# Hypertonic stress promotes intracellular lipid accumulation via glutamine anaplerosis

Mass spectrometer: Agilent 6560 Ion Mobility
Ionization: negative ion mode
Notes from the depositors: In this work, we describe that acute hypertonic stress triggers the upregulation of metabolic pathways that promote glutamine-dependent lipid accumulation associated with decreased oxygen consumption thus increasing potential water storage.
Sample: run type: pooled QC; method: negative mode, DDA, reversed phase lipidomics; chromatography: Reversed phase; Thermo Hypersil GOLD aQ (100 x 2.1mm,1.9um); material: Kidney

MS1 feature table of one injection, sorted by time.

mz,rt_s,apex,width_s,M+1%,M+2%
449.017,1118,4.6e3,39,-,-
519.024,1118,4.5e3,164,-,-
743.043,1118,4.3e3,171,-,-
447.018,1118,4.2e3,68,-,-
463.014,1118,4.0e3,13,-,-
541.026,1118,3.9e3,56,-,-
257.002,1118,3.6e3,37,-,-
621.033,1118,3.5e3,14,-,-
291.006,1119,6.7e3,219,-,-
407.010,1119,4.2e3,21,-,-
563.025,1119,3.9e3,47,-,-
274.998,1119,3.9e3,29,-,-
717.036,1119,3.5e3,12,-,-
1415.994,1119,3.5e3,23,92,-
1144.927,1119,3.4e3,210,-,-
819.052,1119,3.4e3,42,-,-
301.005,1120,4.6e3,8,-,-
659.036,1120,3.9e3,88,-,-
773.046,1120,3.8e3,65,-,-
241.007,1120,3.8e3,33,-,-
571.028,1120,3.7e3,49,-,-
881.056,1120,3.6e3,266,-,-
689.046,1120,3.5e3,9,-,-
627.031,1120,4.5e3,99,-,-
551.024,1120,4.4e3,46,-,-
385.014,1120,4.1e3,13,-,-
395.011,1120,4.1e3,28,-,-
805.048,1120,3.8e3,59,-,-
299.000,1120,3.7e3,13,-,-
777.045,1120,3.6e3,80,-,-
431.010,1121,4.1e3,37,-,-
413.012,1121,3.8e3,15,-,-
216.992,1121,3.5e3,29,-,-
845.053,1121,3.4e3,10,-,-
365.011,1122,4.9e3,27,-,-
769.046,1122,3.9e3,51,-,-
667.037,1122,3.7e3,42,-,-
673.034,1122,3.7e3,7,-,-
439.020,1122,3.5e3,12,-,-
521.024,1122,3.4e3,15,-,-
499.023,1123,4.3e3,30,-,-
427.019,1123,4.1e3,14,-,-
599.026,1123,3.7e3,7,-,-
409.017,1123,3.7e3,9,-,-
885.054,1123,3.6e3,93,-,-
617.034,1123,3.6e3,105,-,-
887.055,1123,3.5e3,67,-,-
361.004,1123,3.4e3,23,-,-
459.013,1123,3.3e3,9,-,-
483.015,1124,4.8e3,56,-,-
313.006,1124,4.2e3,53,-,-
349.004,1124,4.0e3,6,-,-
799.050,1124,3.8e3,163,-,-
675.035,1125,4.1e3,30,-,-
809.048,1125,3.5e3,112,-,-
775.046,1126,4.3e3,42,-,-
375.007,1126,4.1e3,12,-,-
315.004,1126,4.1e3,10,-,-
697.040,1126,3.8e3,36,-,-
821.050,1126,3.8e3,69,-,-
943.061,1126,3.7e3,136,-,-
155.071,1126,3.3e3,74,-,-
351.008,1127,5.3e3,17,-,-
383.011,1127,4.8e3,152,-,-
286.998,1127,4.4e3,14,-,-
413.009,1127,4.4e3,8,-,-
583.029,1127,4.3e3,101,-,-
695.036,1127,4.1e3,75,-,-
705.042,1127,4.0e3,28,-,-
445.015,1127,3.9e3,49,-,-
531.022,1127,3.8e3,48,-,-
587.028,1127,3.8e3,13,-,-
439.010,1127,3.6e3,10,-,-
323.009,1128,5.8e3,43,-,-
533.025,1128,4.7e3,76,-,-
401.011,1128,4.7e3,14,-,-
301.008,1128,4.6e3,20,-,-
453.017,1128,4.6e3,49,-,-
481.019,1128,4.3e3,17,-,-
497.021,1128,4.3e3,24,-,-
591.030,1128,4.1e3,125,-,-
637.034,1128,4.0e3,44,-,-
759.044,1128,3.9e3,89,-,-
933.059,1128,3.4e3,79,-,-
381.007,1128,4.7e3,117,-,-
1044.934,1128,4.2e3,276,-,-
733.042,1128,4.1e3,112,-,-
829.050,1128,4.1e3,80,-,-
296.997,1128,3.9e3,26,-,-
345.006,1128,3.7e3,13,-,-
1057.066,1128,3.4e3,113,-,-
547.021,1130,4.8e3,7,-,-
879.055,1130,3.9e3,157,-,-
655.043,1130,3.7e3,8,-,-
883.048,1130,3.5e3,22,-,-
266.988,1130,3.3e3,10,-,-
279.007,1130,3.3e3,5,-,-
369.002,1131,4.9e3,31,-,-
505.018,1131,4.8e3,48,-,-
473.015,1131,4.3e3,47,-,-
509.022,1131,4.0e3,9,-,-
589.032,1131,3.8e3,66,-,-
371.009,1131,3.6e3,32,-,-
635.036,1131,3.5e3,38,-,-
369.034,1131,3.3e3,13,-,-
433.013,1131,5.2e3,57,-,-
289.006,1131,4.2e3,39,-,-
713.038,1131,4.2e3,44,-,-
489.020,1131,3.7e3,101,-,-
365.015,1131,3.7e3,6,-,-
653.042,1131,3.4e3,6,-,-
571.034,1131,3.4e3,17,-,-
355.014,1132,5.2e3,48,-,-
451.011,1132,4.4e3,11,-,-
475.019,1132,4.3e3,20,-,-
330.996,1132,4.2e3,7,-,-
403.011,1132,4.0e3,49,-,-
441.011,1132,3.7e3,40,-,-
565.033,1132,3.4e3,9,-,-
387.015,1133,4.0e3,23,-,-
795.046,1133,3.4e3,42,-,-
601.030,1134,5.0e3,86,-,-
268.999,1134,4.4e3,9,-,-
619.030,1134,4.2e3,29,-,-
703.039,1134,4.2e3,78,-,-
421.011,1134,3.9e3,10,-,-
615.036,1134,3.8e3,20,-,-
779.046,1134,3.8e3,76,-,-
555.030,1134,3.8e3,12,-,-
663.035,1134,3.7e3,23,-,-
955.061,1134,3.6e3,283,-,-
453.012,1135,4.3e3,11,-,-
274.994,1135,3.8e3,8,-,-
631.029,1135,3.8e3,62,-,-
849.055,1135,3.7e3,110,-,-
315.006,1135,3.7e3,8,-,-
451.018,1135,3.7e3,8,-,-
813.053,1135,3.5e3,20,-,-
717.044,1135,3.4e3,24,-,-
469.020,1136,4.8e3,54,-,-
429.018,1136,4.0e3,29,-,-
347.011,1136,3.7e3,40,-,-
349.006,1136,3.6e3,7,-,-
909.063,1136,3.6e3,16,-,-
917.057,1136,3.5e3,77,-,-
254.987,1137,4.3e3,20,-,-
627.031,1137,3.8e3,25,-,-
839.048,1137,3.7e3,39,-,-
745.041,1137,3.7e3,85,-,-
493.026,1137,3.7e3,23,-,-
281.000,1138,4.7e3,31,-,-
393.011,1138,3.9e3,49,-,-
365.010,1138,3.4e3,8,-,-
401.011,1139,4.3e3,9,-,-
276.995,1139,4.3e3,34,-,-
415.019,1139,4.3e3,14,-,-
443.017,1139,4.1e3,24,-,-
785.048,1139,4.1e3,80,-,-
509.025,1139,4.0e3,15,-,-
721.040,1139,3.9e3,42,-,-
497.016,1139,3.8e3,5,-,-
491.020,1139,3.8e3,142,-,-
725.040,1139,3.8e3,36,-,-
407.012,1139,3.6e3,27,-,-
633.026,1139,3.5e3,10,-,-
643.034,1140,4.4e3,80,-,-
431.011,1140,4.4e3,33,-,-
669.037,1140,4.3e3,109,-,-
761.045,1140,4.1e3,98,-,-
283.000,1140,4.1e3,27,-,-
573.023,1140,4.0e3,6,-,-
337.009,1140,3.8e3,12,-,-
945.059,1140,3.6e3,186,-,-
459.017,1140,3.6e3,91,-,-
805.048,1140,3.5e3,22,-,-
286.998,1141,4.3e3,17,-,-
557.027,1141,4.1e3,27,-,-
671.039,1141,4.0e3,65,-,-
625.033,1141,3.9e3,88,-,-
264.991,1141,3.7e3,34,-,-
729.042,1141,3.7e3,46,-,-
233.003,1141,3.6e3,27,-,-
475.019,1141,3.5e3,35,-,-
413.012,1141,4.8e3,19,-,-
711.038,1141,4.0e3,78,-,-
889.055,1141,3.6e3,136,-,-
699.041,1141,3.6e3,35,-,-
273.015,1141,3.4e3,6,-,-
944.941,1142,6.8e3,111,-,-
339.007,1142,5.6e3,137,-,-
449.016,1142,4.6e3,69,-,-
463.018,1142,4.0e3,44,-,-
495.025,1142,3.8e3,10,-,-
353.004,1143,4.6e3,10,-,-
435.013,1143,4.6e3,109,-,-
437.013,1143,4.3e3,17,-,-
317.003,1143,4.2e3,16,-,-
633.036,1143,4.1e3,21,-,-
425.019,1143,3.9e3,8,-,-
499.016,1143,3.9e3,11,-,-
